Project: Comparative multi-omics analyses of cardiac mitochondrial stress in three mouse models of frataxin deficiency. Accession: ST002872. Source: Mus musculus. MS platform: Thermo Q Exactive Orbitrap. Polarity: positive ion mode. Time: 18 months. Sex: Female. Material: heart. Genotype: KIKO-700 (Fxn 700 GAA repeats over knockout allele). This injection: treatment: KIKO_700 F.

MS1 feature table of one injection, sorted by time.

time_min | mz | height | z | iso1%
8.54 | 259.190 | 3.3e4 | - | -
8.54 | 153.139 | 3.3e4 | - | -
8.54 | 178.035 | 3.0e4 | - | -
8.54 | 313.045 | 2.7e4 | - | -
8.56 | 164.074 | 1.3e5 | - | -
8.56 | 147.047 | 9.8e4 | - | -
8.56 | 297.991 | 7.6e4 | - | -
8.56 | 223.042 | 4.5e4 | - | -
8.56 | 324.042 | 3.9e4 | - | -
8.56 | 292.071 | 3.4e4 | - | -
8.56 | 251.044 | 3.4e4 | - | -
8.56 | 198.168 | 3.3e4 | - | -
8.56 | 114.070 | 3.1e4 | - | -
8.56 | 281.142 | 3.0e4 | - | -
8.56 | 344.984 | 3.0e4 | - | -
8.56 | 229.999 | 3.0e4 | - | -
8.56 | 340.021 | 2.7e4 | - | -
8.58 | 269.044 | 6.3e4 | - | -
8.58 | 253.067 | 5.2e4 | - | -
8.58 | 294.093 | 5.0e4 | - | -
8.58 | 294.001 | 4.6e4 | - | -
8.58 | 310.071 | 4.4e4 | - | -
8.58 | 265.052 | 4.4e4 | - | -
8.58 | 171.138 | 3.7e4 | - | -
8.58 | 130.123 | 3.0e4 | - | -
8.60 | 124.076 | 2.8e5 | - | -
8.60 | 240.066 | 7.0e4 | - | -
8.60 | 242.115 | 4.2e4 | - | -
8.60 | 123.040 | 3.3e4 | - | -
8.60 | 136.039 | 3.2e4 | - | -
8.60 | 292.035 | 3.0e4 | - | -
8.60 | 125.025 | 2.9e4 | - | -
8.60 | 333.062 | 2.8e4 | - | -
8.60 | 186.043 | 2.6e4 | - | -
8.62 | 104.111 | 2.8e5 | - | -
8.62 | 104.104 | 1.8e5 | - | -
8.62 | 184.045 | 1.8e5 | - | -
8.62 | 226.048 | 1.2e5 | - | -
8.62 | 70.065 | 9.5e4 | - | -
8.62 | 263.031 | 6.1e4 | - | -
8.62 | 254.996 | 5.2e4 | - | -
8.62 | 245.043 | 4.9e4 | - | -
8.62 | 267.111 | 4.4e4 | - | -
8.62 | 180.069 | 4.3e4 | - | -
8.62 | 168.025 | 4.1e4 | - | -
8.62 | 103.131 | 3.5e4 | - | -
8.62 | 325.037 | 3.2e4 | - | -
8.62 | 178.050 | 3.1e4 | - | -
8.62 | 368.149 | 3.0e4 | - | -
8.64 | 332.254 | 2.8e5 | 1 | 19
8.64 | 199.039 | 2.5e5 | - | -
8.64 | 183.062 | 2.4e5 | - | -
8.64 | 207.078 | 2.2e5 | 1 | 19
8.64 | 323.040 | 1.8e5 | - | -
8.64 | 281.030 | 1.5e5 | - | -
8.64 | 142.086 | 1.2e5 | - | -
8.64 | 190.144 | 1.1e5 | - | -
8.64 | 224.088 | 1.0e5 | - | -
8.64 | 364.017 | 8.8e4 | - | -
8.64 | 98.975 | 7.8e4 | - | -
8.64 | 168.077 | 7.6e4 | - | -
8.64 | 369.213 | 6.6e4 | - | -
8.64 | 307.063 | 5.1e4 | - | -
8.64 | 317.084 | 4.6e4 | - | -
8.64 | 155.118 | 4.1e4 | - | -
8.64 | 382.968 | 4.0e4 | - | -
8.64 | 146.980 | 3.3e4 | - | -
8.64 | 197.009 | 3.3e4 | - | -
8.64 | 327.008 | 2.8e4 | - | -
8.64 | 249.001 | 2.8e4 | - | -
8.64 | 243.065 | 2.7e4 | - | -
8.66 | 339.018 | 1.9e5 | - | -
8.66 | 239.019 | 1.5e5 | - | -
8.66 | 184.003 | 1.4e5 | - | -
8.66 | 209.052 | 1.3e5 | - | -
8.66 | 197.059 | 1.1e5 | - | -
8.66 | 297.007 | 9.3e4 | - | -
8.66 | 179.054 | 5.9e4 | - | -
8.66 | 265.956 | 5.7e4 | - | -
8.66 | 182.048 | 4.7e4 | - | -
8.66 | 340.997 | 4.5e4 | - | -
8.66 | 325.019 | 3.9e4 | - | -
8.66 | 288.030 | 3.8e4 | - | -
8.66 | 282.013 | 3.8e4 | - | -
8.66 | 177.066 | 3.3e4 | - | -
8.68 | 185.021 | 1.7e5 | - | -
8.68 | 164.067 | 1.1e5 | - | -
8.68 | 266.006 | 7.7e4 | - | -
8.68 | 179.995 | 7.5e4 | - | -
8.68 | 420.970 | 5.0e4 | - | -
8.68 | 208.025 | 4.7e4 | - | -
8.68 | 322.990 | 3.6e4 | - | -
8.68 | 337.983 | 3.3e4 | - | -
8.68 | 302.973 | 3.2e4 | - | -
8.68 | 126.091 | 3.1e4 | - | -
8.70 | 107.967 | 1.2e5 | - | -
8.70 | 379.994 | 9.0e4 | - | -
8.70 | 304.008 | 6.9e4 | - | -
8.70 | 168.066 | 6.0e4 | - | -
8.70 | 158.013 | 5.9e4 | - | -
